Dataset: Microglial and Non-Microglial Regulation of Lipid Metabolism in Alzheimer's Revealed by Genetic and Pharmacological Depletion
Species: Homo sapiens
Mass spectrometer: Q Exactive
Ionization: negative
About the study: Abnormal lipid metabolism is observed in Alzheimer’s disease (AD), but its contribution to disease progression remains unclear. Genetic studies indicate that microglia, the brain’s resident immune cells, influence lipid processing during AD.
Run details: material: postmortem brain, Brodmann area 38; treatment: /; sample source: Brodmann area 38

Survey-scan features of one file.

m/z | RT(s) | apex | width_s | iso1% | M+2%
892.479 | 67 | 7.0e4 | 8 | - | -
870.939 | 67 | 6.4e4 | 5 | - | -
712.434 | 67 | 6.2e4 | 5 | - | -
674.361 | 67 | 6.2e4 | 9 | - | -
723.450 | 68 | 6.7e4 | 9 | - | -
843.530 | 69 | 1.0e5 | 7 | - | -
834.782 | 69 | 1.0e5 | 22 | - | -
818.498 | 69 | 8.8e4 | 9 | - | -
936.929 | 69 | 8.8e4 | 5 | - | -
726.938 | 69 | 8.5e4 | 5 | - | -
682.440 | 69 | 8.5e4 | 14 | - | -
752.554 | 69 | 8.0e4 | 11 | - | -
905.649 | 69 | 7.7e4 | 5 | - | -
736.387 | 69 | 7.6e4 | 9 | - | -
579.852 | 69 | 7.5e4 | 4 | - | -
835.170 | 69 | 5.6e4 | 7 | - | -
808.563 | 69 | 8.3e4 | 12 | - | -
730.480 | 69 | 8.2e4 | 6 | - | -
558.309 | 69 | 7.6e4 | 8 | - | -
792.523 | 69 | 7.5e4 | 10 | - | -
766.564 | 69 | 6.4e4 | 20 | - | -
759.973 | 70 | 1.0e5 | 5 | - | -
843.509 | 70 | 8.1e4 | 7 | - | -
550.515 | 70 | 7.4e4 | 10 | - | -
719.482 | 70 | 6.2e4 | 3 | - | -
824.568 | 70 | 5.7e4 | 2 | - | -
750.476 | 70 | 6.7e4 | 5 | - | -
700.981 | 71 | 1.1e5 | 4 | - | -
892.922 | 71 | 8.3e4 | 5 | - | -
776.516 | 71 | 6.1e4 | 5 | - | -
908.529 | 73 | 9.7e4 | 10 | - | -
746.965 | 73 | 8.7e4 | 6 | - | -
851.554 | 73 | 8.4e4 | 3 | - | -
719.483 | 73 | 7.9e4 | 12 | - | -
658.439 | 73 | 7.4e4 | 9 | - | -
696.600 | 73 | 5.9e4 | 4 | - | -
779.536 | 73 | 5.4e4 | 8 | - | -
573.479 | 74 | 6.9e4 | 8 | - | -
868.595 | 74 | 4.9e4 | 7 | - | -
578.296 | 74 | 4.8e4 | 6 | - | -
833.873 | 74 | 4.7e4 | 6 | - | -
804.547 | 74 | 9.0e4 | 4 | - | -
926.925 | 74 | 8.9e4 | 5 | - | -
876.615 | 74 | 6.4e4 | 6 | - | -
856.562 | 74 | 5.1e4 | 3 | - | -
914.631 | 75 | 1.2e5 | 6 | - | -
602.314 | 75 | 1.2e5 | 7 | - | -
646.608 | 75 | 1.2e5 | 5 | - | -
786.558 | 75 | 1.2e5 | 6 | - | -
906.514 | 75 | 1.2e5 | 3 | - | -
626.522 | 75 | 1.2e5 | 4 | - | -
732.475 | 75 | 1.2e5 | 3 | - | -
631.467 | 75 | 1.1e5 | 10 | - | -
583.452 | 75 | 1.1e5 | 6 | - | -
817.529 | 75 | 1.1e5 | 3 | - | -
721.515 | 75 | 1.1e5 | 7 | - | -
752.543 | 75 | 1.0e5 | 7 | - | -
609.483 | 75 | 9.9e4 | 8 | - | -
608.385 | 75 | 9.3e4 | 3 | - | -
905.649 | 75 | 9.3e4 | 4 | - | -
591.350 | 75 | 9.2e4 | 16 | - | -
550.515 | 75 | 9.2e4 | 4 | - | -
697.456 | 75 | 8.7e4 | 10 | 82 | -
807.567 | 75 | 7.8e4 | 7 | - | -
826.933 | 75 | 7.2e4 | 5 | - | -
932.468 | 75 | 7.0e4 | 3 | - | -
792.509 | 75 | 6.7e4 | 9 | - | -
709.958 | 75 | 1.1e5 | 3 | - | -
871.562 | 75 | 1.1e5 | 30 | - | -
934.655 | 75 | 9.4e4 | 29 | - | -
848.799 | 75 | 9.3e4 | 4 | - | -
776.502 | 75 | 8.9e4 | 9 | - | -
795.529 | 75 | 8.6e4 | 16 | - | -
767.513 | 75 | 7.6e4 | 7 | - | -
596.351 | 75 | 7.6e4 | 5 | - | -
818.498 | 75 | 7.3e4 | 6 | - | -
943.794 | 75 | 7.3e4 | 5 | - | -
854.574 | 75 | 7.1e4 | 5 | - | -
678.619 | 75 | 6.4e4 | 10 | - | -
870.614 | 75 | 6.2e4 | 5 | - | -
563.499 | 76 | 1.1e5 | 11 | - | -
773.486 | 76 | 1.0e5 | 8 | - | -
579.852 | 76 | 9.1e4 | 4 | - | -
936.929 | 76 | 8.6e4 | 7 | - | -
717.520 | 76 | 8.3e4 | 10 | - | -
630.372 | 76 | 8.1e4 | 14 | - | -
831.530 | 76 | 7.5e4 | 44 | - | -
846.783 | 76 | 6.9e4 | 7 | - | -
771.528 | 76 | 6.8e4 | 24 | - | -
818.576 | 76 | 6.2e4 | 7 | - | -
930.490 | 76 | 6.1e4 | 9 | - | -
686.851 | 76 | 5.3e4 | 13 | - | -
730.479 | 76 | 8.0e4 | 14 | 87 | -
879.598 | 76 | 6.1e4 | 9 | - | -
750.475 | 77 | 6.0e4 | 6 | - | -
680.568 | 77 | 5.6e4 | 4 | - | -
692.461 | 77 | 5.1e4 | 2 | - | -
728.553 | 78 | 9.5e4 | 5 | - | -
651.401 | 78 | 9.5e4 | 5 | - | -
902.540 | 78 | 9.0e4 | 5 | - | -
